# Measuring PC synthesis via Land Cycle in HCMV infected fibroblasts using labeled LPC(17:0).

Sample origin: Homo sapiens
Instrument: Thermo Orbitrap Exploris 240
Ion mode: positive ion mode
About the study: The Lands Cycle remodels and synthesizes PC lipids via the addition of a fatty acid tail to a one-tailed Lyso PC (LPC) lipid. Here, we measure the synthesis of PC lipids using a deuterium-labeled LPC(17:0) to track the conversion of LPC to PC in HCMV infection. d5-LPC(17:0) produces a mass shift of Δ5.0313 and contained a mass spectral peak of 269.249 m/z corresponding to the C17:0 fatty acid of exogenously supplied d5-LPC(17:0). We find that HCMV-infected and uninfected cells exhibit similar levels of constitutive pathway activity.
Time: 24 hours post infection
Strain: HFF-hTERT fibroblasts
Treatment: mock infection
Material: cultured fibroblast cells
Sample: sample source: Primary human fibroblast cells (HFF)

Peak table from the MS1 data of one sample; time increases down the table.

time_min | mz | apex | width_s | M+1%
26.92 | 496.4206 | 1.1e5 | 11 | -
26.92 | 452.3944 | 8.1e4 | 15 | -
26.94 | 396.3472 | 7.0e4 | 16 | -
26.96 | 279.2487 | 9.2e4 | 16 | -
26.98 | 363.1566 | 7.9e4 | 81 | -
26.98 | 568.3630 | 7.8e4 | 67 | -
26.98 | 257.2607 | 6.3e4 | 21 | -
26.99 | 353.2661 | 1.9e5 | 13 | -
26.99 | 313.2737 | 1.6e5 | 17 | -
26.99 | 511.5195 | 1.4e5 | 16 | 43
26.99 | 377.2151 | 1.1e5 | 87 | -
26.99 | 490.2280 | 7.5e4 | 83 | -
26.99 | 615.4546 | 7.5e4 | 4 | -
26.99 | 372.3472 | 6.5e4 | 16 | -
26.99 | 628.1942 | 6.5e4 | 6 | -
27.02 | 278.2453 | 5.4e5 | 20 | -
27.03 | 258.2701 | 2.2e5 | 15 | -
27.03 | 380.3523 | 1.2e5 | 14 | -
27.03 | 539.5509 | 1.0e5 | 12 | 45
27.03 | 791.5616 | 6.1e4 | 44 | -
27.05 | 398.3628 | 4.5e5 | 16 | 26
27.05 | 420.3447 | 1.2e5 | 13 | 27
27.07 | 286.3014 | 1.4e5 | 8 | -
27.07 | 270.2790 | 6.8e4 | 14 | -
27.09 | 282.2791 | 1.2e5 | 18 | 20
27.10 | 283.2631 | 5.9e4 | 15 | -
27.11 | 790.5584 | 9.4e4 | 62 | -
27.13 | 286.3013 | 2.0e5 | 3 | -
27.13 | 520.3631 | 6.8e4 | 67 | -
27.14 | 702.2128 | 1.1e5 | 4 | 35
27.16 | 483.3468 | 1.6e5 | 12 | 40
27.16 | 567.5820 | 1.0e5 | 12 | -
27.16 | 427.2843 | 6.1e4 | 7 | -
27.17 | 427.1726 | 7.3e4 | 68 | -
27.20 | 381.2975 | 3.5e5 | 12 | -
27.20 | 437.3237 | 6.0e4 | 12 | -
27.21 | 306.2766 | 4.5e5 | 16 | 21
27.21 | 397.3311 | 1.1e5 | 51 | -
27.21 | 363.2529 | 5.7e4 | 15 | -
27.22 | 381.1672 | 1.9e5 | 69 | 23
27.22 | 400.1811 | 1.1e5 | 72 | -
27.24 | 341.3049 | 2.4e5 | 12 | 32
27.24 | 359.3155 | 1.6e5 | 12 | 23
27.25 | 310.3103 | 7.8e4 | 14 | -
27.25 | 422.2173 | 7.1e4 | 64 | -
27.27 | 382.3008 | 9.7e4 | 12 | -
27.27 | 469.2195 | 6.4e4 | 7 | -
27.28 | 397.2916 | 5.6e4 | 29 | -
27.33 | 776.2314 | 7.9e4 | 4 | -
27.37 | 404.2068 | 1.3e5 | 91 | -
27.37 | 442.2280 | 9.5e4 | 87 | -
27.40 | 425.3624 | 6.4e4 | 22 | -
27.40 | 812.5405 | 5.9e4 | 53 | -
27.42 | 425.1742 | 6.8e4 | 36 | -
27.43 | 429.2401 | 2.1e5 | 14 | -
27.43 | 409.1621 | 5.5e4 | 31 | -
27.44 | 395.2257 | 1.0e5 | 64 | -
27.46 | 436.2693 | 3.2e5 | 88 | -
27.46 | 465.3550 | 6.0e4 | 7 | -
27.47 | 642.5663 | 8.6e4 | 53 | -
27.47 | 261.1484 | 6.4e4 | 18 | -
27.48 | 450.3577 | 7.0e5 | 12 | 30
27.48 | 279.1590 | 5.5e5 | 13 | 19
27.48 | 803.5421 | 3.6e5 | 9 | 51
27.48 | 371.3154 | 2.6e5 | 11 | 29
27.48 | 490.3890 | 2.2e5 | 12 | 29
27.48 | 558.4725 | 1.5e5 | 31 | 35
27.48 | 435.3217 | 1.5e5 | 13 | -
27.48 | 472.4358 | 8.1e4 | 12 | 50
27.48 | 798.5866 | 7.6e4 | 12 | -
27.48 | 799.5905 | 6.3e4 | 8 | -
27.50 | 399.1778 | 4.6e5 | 78 | -
27.50 | 394.2224 | 4.2e5 | 93 | -
27.50 | 464.3733 | 2.5e5 | 13 | 36
27.50 | 489.2246 | 2.2e5 | 86 | -
27.50 | 437.2726 | 1.0e5 | 87 | -
27.51 | 312.3260 | 2.7e5 | 12 | 26
27.51 | 419.2427 | 7.7e4 | 81 | -
27.53 | 441.2247 | 3.4e5 | 87 | -
27.53 | 760.5843 | 9.6e4 | 51 | -
27.54 | 360.3236 | 2.6e5 | 10 | 25
27.55 | 934.6387 | 1.4e5 | 4 | 59
27.55 | 530.4414 | 1.4e5 | 38 | -
27.55 | 321.3151 | 8.8e4 | 9 | -
27.55 | 850.2494 | 6.6e4 | 5 | 60
27.57 | 439.4621 | 1.2e5 | 9 | 39
27.57 | 614.5351 | 1.0e5 | 42 | -
27.58 | 546.4880 | 7.8e4 | 7 | 45
27.59 | 590.4335 | 7.0e4 | 7 | -
27.61 | 489.3128 | 2.4e5 | 11 | 44
27.65 | 563.4279 | 6.1e4 | 35 | -
27.65 | 535.3968 | 5.9e4 | 43 | 38
27.70 | 419.3156 | 4.3e5 | 12 | 29
27.70 | 366.3730 | 3.3e5 | 10 | 26
27.70 | 520.4360 | 2.4e5 | 11 | 40
27.73 | 586.5041 | 2.6e5 | 12 | 39
27.73 | 441.2976 | 2.3e5 | 14 | 32
27.73 | 369.2999 | 1.8e5 | 15 | 24
27.76 | 507.3656 | 2.5e5 | 12 | 30
27.77 | 502.4103 | 5.4e5 | 11 | 31
27.77 | 341.2685 | 1.2e5 | 12 | -
29.38 | 235.1692 | 1.3e5 | 95 | -
